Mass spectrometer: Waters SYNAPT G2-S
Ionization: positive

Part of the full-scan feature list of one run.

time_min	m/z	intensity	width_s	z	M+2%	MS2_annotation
15.30	194.8855	1.8e3	21	-	-
15.36	832.2338	6.3e4	33	1	65
15.36	194.8862	1.9e3	57	-	-
15.36	192.8880	1.8e3	69	-	-
15.36	120.9824	1.6e3	69	-	-
15.44	252.9386	1.7e3	61	-	-
15.50	417.0328	2.2e3	160	-	-
15.56	211.9122	2.2e3	57	-	-
15.56	250.9403	1.7e3	71	-	-
15.56	179.0350	1.6e3	78	-	-
15.64	209.9142	2.6e3	66	-	-
15.64	813.6277	2.1e3	20	1	65
15.64	267.9666	1.9e3	66	-	-
15.64	827.6434	1.8e3	29	-	-
15.64	801.6349	1.5e3	29	1	-
15.64	766.6837	1.4e3	20	-	-
15.64	787.6203	1.3e3	17	-	-
15.64	209.0109	1.2e3	210	-	-
15.64	761.5984	1.1e3	22	-	-
15.64	833.7268	1.1e3	34	-	-
15.70	341.0160	4.8e3	215	-	-
15.70	768.6983	3.9e3	29	1	-
15.70	847.7458	2.7e3	22	-	-
15.70	780.7011	2.7e3	22	1	-
15.70	792.7008	2.2e3	25	1	-
15.70	806.7239	1.7e3	25	-	-
15.70	324.9844	1.6e3	57	-	-
15.70	799.6719	1.4e3	25	-	-
15.70	818.7174	1.3e3	29	1	-
15.70	818.6735	1.3e3	37	-	-
15.70	832.7313	1.1e3	32	-	-
15.78	794.7164	5.3e3	25	1	-
15.78	820.7317	5.0e3	29	1	-
15.78	803.6459	3.9e3	29	1	-
15.78	829.6636	3.7e3	29	1	34
15.78	815.6478	3.7e3	32	1	-
15.78	841.6593	3.2e3	29	1	-
15.78	821.7300	3.0e3	29	-	-
15.78	357.0659	2.8e3	247	1	-
15.78	846.7452	2.6e3	29	-	-
15.78	806.7110	2.1e3	22	1	-
15.78	549.4827	1.8e3	37	-	-
15.78	787.6714	1.7e3	29	1	-
15.78	754.6844	1.4e3	32	1	-
15.78	575.4982	1.2e3	37	-	-
15.78	826.6892	1.2e3	24	-	-
15.78	775.6163	1.1e3	34	-	-
15.84	808.7311	6.4e3	24	1	-
15.84	817.6599	5.7e3	29	1	-
15.84	843.6756	5.7e3	29	1	32
15.84	782.7153	5.5e3	24	1	-
15.84	834.7465	4.9e3	24	1	-
15.84	326.9641	3.5e3	115	1	-
15.84	801.6884	2.3e3	24	-	-
15.84	827.7019	2.3e3	25	1	-
15.84	789.6312	2.2e3	34	1	-
15.84	523.4680	2.0e3	32	-	-
15.84	815.6996	1.8e3	29	1	-
15.84	269.9650	1.8e3	74	-	-
15.84	813.6889	1.6e3	20	1	-
15.84	430.0866	1.3e3	144	-	-
15.84	343.0136	1.2e3	168	-	-
15.84	825.6842	1.1e3	25	-	-
15.92	796.7308	1.1e4	25	1	16	TG 46:0, C49H94O6 [M+NH4]+
15.92	822.7459	9.6e3	29	1	-
15.92	848.7627	8.4e3	25	1	-
15.92	537.4837	1.8e3	34	1	-
15.92	841.7201	1.1e3	34	1	-
15.92	668.6155	1.1e3	78	-	-
15.98	810.7472	9.1e3	29	1	17
15.98	836.7621	7.5e3	24	1	-
15.98	845.6924	6.5e3	29	1	27
15.98	838.7737	6.3e3	37	1	19
15.98	831.6770	6.0e3	34	1	19
15.98	551.4998	3.5e3	29	1	-
15.98	268.9772	2.5e3	115	-	-
15.98	846.6833	1.7e3	29	-	-
15.98	603.5315	1.4e3	34	1	-
15.98	829.7262	1.2e3	29	-	-
16.04	824.7613	1.3e4	32	1	15
16.04	429.0858	2.6e3	194	-	-
16.04	577.5146	2.2e3	29	1	-
16.04	829.7163	1.8e3	29	-	-
16.04	565.5153	1.2e3	41	-	-
16.04	843.7301	1.2e3	34	-	-
16.04	844.7325	1.2e3	29	-	-
16.12	342.0161	1.8e3	181	-	-
16.12	843.6902	1.3e3	29	-	-
16.12	291.9929	1.2e3	90	-	-
16.26	357.0108	2.7e3	157	-	-
16.26	266.9979	2.6e3	157	-	-
16.32	522.5965	1.2e3	32	-	-
16.32	237.0783	1.2e3	127	-	-
16.40	522.5932	1.5e3	255	-	-
16.40	124.9647	1.2e3	144	-	-
16.46	324.9855	1.4e3	49	-	-
16.46	210.1570	1.1e3	222	-	-
16.52	519.1352	1.4e3	124	-	-
16.52	149.0598	1.4e3	164	-	-
16.60	371.0627	2.6e3	210	1	35
16.60	400.9824	1.5e3	218	1	-
16.60	210.1842	1.5e3	193	-	-
16.66	207.0318	3.0e3	222	1	-
16.66	297.0445	2.5e3	190	1	-
16.66	102.0917	2.2e3	128	-	-
16.66	150.1124	1.2e3	74	-	-
16.66	552.6318	1.2e3	90	-	-
16.66	267.9980	1.1e3	74	-	-
16.74	415.0341	5.9e3	250	-	-
16.74	539.1600	1.5e3	152	-	-
16.74	726.2216	1.4e3	73	-	-
16.74	152.1068	1.3e3	201	-	-
16.74	752.2214	1.2e3	42	-	-
16.80	763.2124	3.6e3	251	1	-
16.80	693.1746	1.2e3	288	1	-
16.88	550.6245	8.9e3	201	1	-
16.88	209.1644	2.5e3	124	-	-
16.88	294.2049	1.6e3	225	-	-
16.88	823.7407	1.4e3	32	-	-
16.88	750.5157	1.2e3	144	-	-
16.94	613.1781	7.5e3	267	1	-
16.94	503.1041	2.2e3	239	-	-
17.00	663.4484	3.6e3	287	-	-
17.00	343.9907	2.2e3	206	-	-
17.00	221.0838	2.0e3	144	-	-
17.00	195.1566	1.5e3	223	-	-
17.08	760.2145	4.1e4	304	-	-
17.08	611.1803	2.4e4	262	-	-
17.08	355.0680	1.1e4	276	1	-
17.08	536.1614	1.0e4	242	-	-
17.08	327.0764	1.6e3	215	-	-
17.08	343.2934	1.4e3	225	-	-
17.14	824.7638	1.9e3	58	-	-
17.14	838.2232	1.1e3	58	-	-
17.28	538.1600	3.8e3	168	-	-
17.28	416.0346	2.9e3	225	-	-
17.28	615.1766	1.7e3	132	-	-
17.28	690.1925	1.2e3	144	-	-
17.28	817.6653	1.1e3	44	-	-
17.36	758.2156	7.0e4	304	-	-
17.36	685.1983	5.3e4	267	-	-
17.36	761.2143	2.0e4	299	1	-
17.36	537.1622	5.4e3	225	-	-
17.36	310.1997	3.4e3	205	-	-
17.42	781.1396	1.1e3	29	-	-
17.48	687.1964	1.8e4	267	-	-
17.48	786.5998	1.1e3	24	-	-
17.56	838.7632	1.3e3	44	-	-
17.56	489.0525	1.1e3	223	-	-
17.62	610.1796	4.1e4	274	-	-
17.62	612.1782	1.8e4	255	-	-
17.62	838.2306	1.5e3	132	-	-
17.62	206.1170	1.4e3	148	-	-
17.62	323.1946	1.2e3	115	-	-
17.62	504.1042	1.1e3	193	-	-
17.70	309.2162	1.4e3	218	-	-
17.70	125.1074	1.1e3	262	-	-
17.76	849.7511	1.4e3	41	-	-
17.84	759.2163	5.1e4	304	-	-
17.84	688.1946	8.6e3	276	1	-
17.84	283.1739	1.6e3	222	-	-
17.84	239.1476	1.2e3	242	-	-
17.90	308.1840	3.4e3	262	-	-
17.90	371.2254	1.5e3	262	-	-
17.90	309.2206	1.4e3	49	-	-
17.96	138.0916	1.6e3	149	-	-
18.04	284.0245	1.2e3	127	-	-
18.04	226.1430	1.2e3	274	-	-
18.10	764.2043	1.3e3	140	-	-
18.18	182.1900	2.7e3	267	-	-
18.18	199.1801	1.3e3	107	-	-
18.18	309.1870	1.3e3	161	-	-
18.18	195.1222	1.2e3	247	-	-
18.18	849.7661	1.2e3	115	-	-
18.24	327.1993	2.0e3	275	-	-
18.24	780.1472	1.9e3	37	-	-
18.32	705.1233	2.1e3	46	-	-
18.38	242.2836	1.4e3	201	-	-
18.52	251.0458	1.2e3	251	-	-
18.66	538.1608	3.1e3	139	-	-
18.80	780.1414	1.4e3	34	-	-
18.92	722.5038	3.4e3	328	-	-
19.06	388.3920	1.3e3	267	-	-
19.20	170.1367	1.3e3	49	-	-
19.34	728.2220	1.1e3	115	-	-
19.54	723.5065	1.2e3	164	-	-
19.68	512.4119	1.2e3	527	-	-
19.76	710.2010	1.9e3	296	-	-
19.82	722.4920	1.3e3	37	-	-
20.35	728.2292	1.2e3	20	-	-
20.71	726.2239	4.4e3	205	-	-
20.77	727.2225	3.4e3	82	1	24
20.77	153.0900	3.2e3	66	-	-
20.97	663.4521	2.2e3	29	-	-
21.58	399.2519	1.2e3	29	-	-
22.00	837.2409	1.1e3	44	-	-
23.21	347.1790	1.2e3	49	-	-
23.29	726.2146	1.2e3	41	-	-
23.63	429.2366	2.0e3	69	-	-
24.11	837.2181	1.1e3	62	-	-
